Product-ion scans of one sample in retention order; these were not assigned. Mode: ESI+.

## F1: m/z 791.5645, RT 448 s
strong (>30%): 129.104 130.161
medium (5-30%): 130.105 124.092 131.166 125.092 499.273 123.097 685.426 537.389 551.353 665.448 666.468 607.382 663.451 608.403

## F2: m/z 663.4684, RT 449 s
strong (>30%): 495.269 551.332 439.206 496.277 383.144 552.337 607.400
medium (5-30%): 251.048 384.145 327.082 440.217 661.470 441.213 553.336 252.049 332.379 608.414
weak (<5%): 236.225

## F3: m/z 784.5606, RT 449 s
strong (>30%): 122.100
medium (5-30%): 124.090 123.097 495.269 607.397
weak (<5%): 125.078 439.202 120.054 454.291 552.344 608.385 296.211 663.436 452.309 629.449 551.319

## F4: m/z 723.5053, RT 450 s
strong (>30%): 685.441
medium (5-30%): 686.446 551.331 607.397 495.270
weak (<5%): 439.203 496.267 608.399 703.430 552.335 664.471 440.208 663.465 383.140 687.447 441.202 384.143

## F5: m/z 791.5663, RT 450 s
strong (>30%): 130.162 129.105
medium (5-30%): 124.089 685.446 126.092 496.266 277.791 539.388 131.166 608.375 211.098 288.192 607.393 440.231 663.489 763.091 495.289 553.401

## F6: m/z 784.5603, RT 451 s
strong (>30%): 122.096
medium (5-30%): 123.101 495.249 551.337 663.449
weak (<5%): 664.424 440.199 453.307 124.095 607.374 552.322 240.968 273.070 608.387

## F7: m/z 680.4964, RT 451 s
strong (>30%): 495.268 551.323 607.386 439.202 608.393
medium (5-30%): 383.134 496.268 663.455 552.324 664.465 631.378 241.097 440.199 161.123 469.311 538.390 632.403 384.120

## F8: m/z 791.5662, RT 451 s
strong (>30%): 129.103 130.159
medium (5-30%): 131.165 458.315 124.088 127.123 125.091 460.802 664.440
weak (<5%): 195.004 789.488 441.189 702.412 126.105 495.261 496.249 607.393 608.392

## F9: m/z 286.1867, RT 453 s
strong (>30%): 186.056 175.062
medium (5-30%): 146.062 80.052 200.078 147.058 135.010 187.060 212.123 202.079 151.151 188.068 190.085 189.067

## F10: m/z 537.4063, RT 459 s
strong (>30%): 264.099 129.108 467.328 340.326 479.392 495.378 447.359 258.152

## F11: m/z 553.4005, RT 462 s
strong (>30%): 313.180
medium (5-30%): 550.628 553.396 314.187 551.636 315.179 263.204 299.355 312.187
weak (<5%): 316.177 264.207 265.084 288.201 373.382 484.261 314.372 523.224 327.215

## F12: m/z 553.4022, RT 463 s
strong (>30%): 313.183
medium (5-30%): 553.395 314.184 550.631 263.200 551.629 315.183 264.201
weak (<5%): 298.347 551.821 511.350 137.101 551.446 162.096 497.436 357.132 256.019 459.383

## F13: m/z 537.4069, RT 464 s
strong (>30%): 320.150 369.181 265.956 314.236 535.513 535.399 264.109 371.156

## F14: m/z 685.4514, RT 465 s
strong (>30%): 356.217 397.162 290.945 344.111 439.212 683.440 270.277 299.156 469.313 470.391 553.329 279.119 415.197 496.260 682.407 456.328 674.935

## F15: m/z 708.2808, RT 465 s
strong (>30%): 667.241 669.235
medium (5-30%): 668.246 670.235 651.213 383.088 433.120 671.215
weak (<5%): 299.027 335.033 685.248 415.104 385.085 333.071 595.146 399.073 417.122 435.126

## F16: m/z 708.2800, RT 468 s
strong (>30%): 667.239 668.245 669.237
medium (5-30%): 333.064 670.237 433.124 653.214 651.202 299.025 383.096 399.085 461.074
weak (<5%): 434.118 335.064 671.210 423.021 447.035 334.065

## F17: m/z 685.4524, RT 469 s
strong (>30%): 130.160 335.183 553.366 672.320 560.504 371.155 617.508 633.962 215.153 356.145 422.240 608.383 161.124 413.174 498.275 607.396

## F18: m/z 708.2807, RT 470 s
strong (>30%): 667.239 669.233 668.240
medium (5-30%): 671.216 670.233 317.034 383.085 333.052 652.215 421.102 433.123 461.063 299.028 635.179 685.256 651.211 279.111 385.087

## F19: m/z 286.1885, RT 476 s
strong (>30%): 186.056 175.064
medium (5-30%): 147.070 188.072 187.063 146.061 176.067 198.088
weak (<5%): 174.055 161.051 202.087 162.055 184.081 214.097 201.077 190.096 129.057 144.083

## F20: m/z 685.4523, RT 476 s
strong (>30%): 664.492 683.456 427.271 210.079 283.180 416.887 412.189 616.494 618.510

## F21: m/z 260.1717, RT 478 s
strong (>30%): 175.064
medium (5-30%): 188.072 147.068 146.062 159.075 258.150 176.070 133.052 202.091
weak (<5%): 177.151 174.059 184.081 216.173 217.112 189.073 183.070 186.052 200.102

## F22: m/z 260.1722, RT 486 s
strong (>30%): 175.063
medium (5-30%): 147.068 188.069 176.068 145.064 133.056 187.054 120.081 186.066 146.072 104.053 202.091
weak (<5%): 201.140 93.060 159.059 162.061 258.146

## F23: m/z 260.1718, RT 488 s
strong (>30%): 175.065
medium (5-30%): 186.061 147.067 188.076 176.072 258.155 159.067 146.060 119.077 144.045
weak (<5%): 143.067 130.066 189.069 162.055 245.113 133.056 200.106 187.087

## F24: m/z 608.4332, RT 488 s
strong (>30%): 605.423 272.197 326.119 386.175 606.412 200.156 565.495 146.102 606.909 594.661 532.390 327.179 355.066 428.471 306.923 268.822 229.165

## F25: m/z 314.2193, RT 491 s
strong (>30%): 314.217
medium (5-30%): 188.068 175.070 302.839 292.022 186.058 199.067 202.082 171.112 107.971 172.073 147.060 174.055 269.303 80.951 312.377 154.075

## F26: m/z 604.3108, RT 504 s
strong (>30%): 563.268 565.263
medium (5-30%): 564.274 329.070 415.234 91.060 526.184 318.110 129.985 281.161 226.940 270.286 287.193 297.261 163.030 467.173 275.022 282.118

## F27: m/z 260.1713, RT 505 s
strong (>30%): 175.064 176.070
medium (5-30%): 147.066 186.053 258.150 146.061 188.072 178.016 218.088 161.058 189.068 160.075 183.060 247.141 158.063 184.079 172.071 226.105

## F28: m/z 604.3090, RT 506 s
strong (>30%): 563.266 565.269
medium (5-30%): 564.269 281.170 566.272 330.077 306.251 479.174 509.158 245.141 385.234 282.171 501.292 329.072 354.052 361.151 581.269 477.381

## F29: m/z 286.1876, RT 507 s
strong (>30%): 175.063 186.055 188.070
medium (5-30%): 146.061 202.086 200.071 174.054 201.076 184.080 187.060 190.068 268.297 189.080 228.141 118.070 156.081 148.072 176.074

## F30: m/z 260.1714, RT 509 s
strong (>30%): 175.063 188.073
medium (5-30%): 147.070 186.059 159.069 146.058 176.071 160.075 258.152 189.074 198.105 245.112 246.111 104.052 225.120 144.083 158.063 218.122

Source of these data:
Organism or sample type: Pseudomonas aeruginosa
Mass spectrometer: microTOF LC
Preparation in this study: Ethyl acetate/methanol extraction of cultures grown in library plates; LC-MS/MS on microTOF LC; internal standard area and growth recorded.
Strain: PA14
Extract: ethyl acetate/methanol
Genotype: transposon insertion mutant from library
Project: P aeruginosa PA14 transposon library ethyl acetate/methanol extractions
